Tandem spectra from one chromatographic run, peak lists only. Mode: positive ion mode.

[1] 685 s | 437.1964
strong (>30%): 435.2234 434.2772 431.4920 322.8817 315.1580 242.2819 239.1541 165.0219 128.9813 125.8681

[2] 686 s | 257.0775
strong (>30%): 255.1857 225.1427 215.0503 189.1601 189.0808 155.1440 144.0766

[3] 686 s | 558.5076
strong (>30%): 556.3718 555.3824 458.2657 424.8958 288.9276 284.2991 283.2934 282.3143 278.2787 226.9531

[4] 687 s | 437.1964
strong (>30%): 435.2339 435.1794 434.2907 417.1584 372.1659 371.1656 324.0660 263.1252 216.9276 148.9610

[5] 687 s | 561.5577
strong (>30%): 559.5601 559.4180 559.3380 558.5623 400.2159 358.1638 310.3167 307.8224 282.3171 176.1068

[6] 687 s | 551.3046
strong (>30%): 549.3254 481.2625
medium (5-30%): 476.3001 465.2650 361.1828 287.1422 256.9613 247.1621 213.1606 171.0574

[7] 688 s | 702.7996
strong (>30%): 430.9139 362.9230 226.9510 158.9641
medium (5-30%): 698.9656 639.4106 634.8910 566.8875 498.9020 265.9620

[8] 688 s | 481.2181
strong (>30%): 442.3036 441.2948
medium (5-30%): 465.2299 447.3737 437.1972 252.2713 242.2468 167.0162 130.0861 129.9886

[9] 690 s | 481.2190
strong (>30%): 447.3822 442.3004 441.2945
medium (5-30%): 448.3792 308.2096 265.9649 245.1138 152.9554 127.0381 90.9804

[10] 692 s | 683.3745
strong (>30%): 681.4158 681.3586 613.3335 549.3391 496.2774 495.2604 383.0830 362.9187 327.0243 151.1522

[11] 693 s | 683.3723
strong (>30%): 679.4608 636.6133 613.3290 554.3676 549.3403 478.0345 430.9046 298.2795 226.9493 214.1553

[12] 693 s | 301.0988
strong (>30%): 299.1740 240.2415 233.9787 212.2435 184.8863 137.1284

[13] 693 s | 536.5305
strong (>30%): 533.5780 520.5823 467.2437 401.9395 393.2168 362.9303 336.9342 284.2915 265.9613 247.0526

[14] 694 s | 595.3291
strong (>30%): 593.3719 555.4438 554.4574 553.4530 525.2909 331.2622 226.9540
medium (5-30%): 593.4996 526.3002 158.9628

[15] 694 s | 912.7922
strong (>30%): 495.5663 494.5641
medium (5-30%): 909.5331 702.8513 538.2290 496.5719 402.9070 401.9353 362.9254 226.9479

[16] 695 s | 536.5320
strong (>30%): 534.5636 533.5754 533.3593 492.5518 284.2888 266.9688 265.9610 226.9464 205.0437 158.9630

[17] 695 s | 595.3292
strong (>30%): 593.6511 593.4200 592.4954 554.4579 553.4517 525.2869 441.2969 297.2045 248.1482 226.9501

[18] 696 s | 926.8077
strong (>30%): 495.5708 494.5643
medium (5-30%): 861.5593 859.5424 507.7213 449.2874 439.5096 323.1100 292.9763 226.9503

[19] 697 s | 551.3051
strong (>30%): 549.3795 548.5815 482.2760 481.2637 438.3724 368.3963 306.3199 282.2829 265.9614 226.9511

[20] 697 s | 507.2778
strong (>30%): 505.2932 504.5124 469.3206 466.2230 441.2999 437.2308 305.1856 283.3236 171.0614 155.0697

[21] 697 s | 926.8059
strong (>30%): 494.5670
medium (5-30%): 860.5369 790.5751 669.9697 496.5883 495.5669 430.9110 427.8418 227.2106 226.9501

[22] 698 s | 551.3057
strong (>30%): 482.2589 481.2596 467.1988 345.2458 307.9836 298.3603 269.3170 221.1362 220.9676 181.1972

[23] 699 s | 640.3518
strong (>30%): 570.3255 553.3148 498.8972 474.1884 226.9525 199.1015 129.9935 129.9595 123.0954 122.0943

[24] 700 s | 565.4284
strong (>30%): 562.6064 430.9162 362.9251 226.9519 158.9648
medium (5-30%): 563.5948 561.6028 522.5565 294.9388 282.2829

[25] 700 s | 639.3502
strong (>30%): 607.3907 595.6052 553.2955 501.4199 478.5091 426.2627 283.2638 199.0957 134.9677 108.0789

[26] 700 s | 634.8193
strong (>30%): 430.9139 362.9267 226.9510 158.9626
medium (5-30%): 633.1052 617.4200 566.4715 553.2984 363.9282 294.9317

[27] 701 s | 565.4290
strong (>30%): 562.6051 430.9124 226.9510 158.9647
medium (5-30%): 562.5220 562.3967 532.3596 523.5574 362.9250 294.9354

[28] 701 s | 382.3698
strong (>30%): 380.2530 379.2797 364.3929 339.2339 313.0321 243.9411 233.0634 226.9521 158.9666 158.1553

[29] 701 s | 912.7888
strong (>30%): 495.5667 494.5662
medium (5-30%): 909.7003 496.5739 362.9244 351.1004 332.1830 270.9732 265.9655 226.9518

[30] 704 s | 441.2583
strong (>30%): 439.3372 439.2466 438.5031 438.2380
medium (5-30%): 438.3542 404.3940 285.1745 214.2625 173.0563 125.0564

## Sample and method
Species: Cyanobacteria
Acquired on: maXis
Preparation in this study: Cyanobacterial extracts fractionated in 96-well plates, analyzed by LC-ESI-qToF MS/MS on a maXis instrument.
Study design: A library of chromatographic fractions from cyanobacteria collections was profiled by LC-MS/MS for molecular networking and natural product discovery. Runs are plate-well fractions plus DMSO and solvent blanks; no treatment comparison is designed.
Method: LC-ESI-qToF MS/MS, maXis
Study: Cyanobacteria
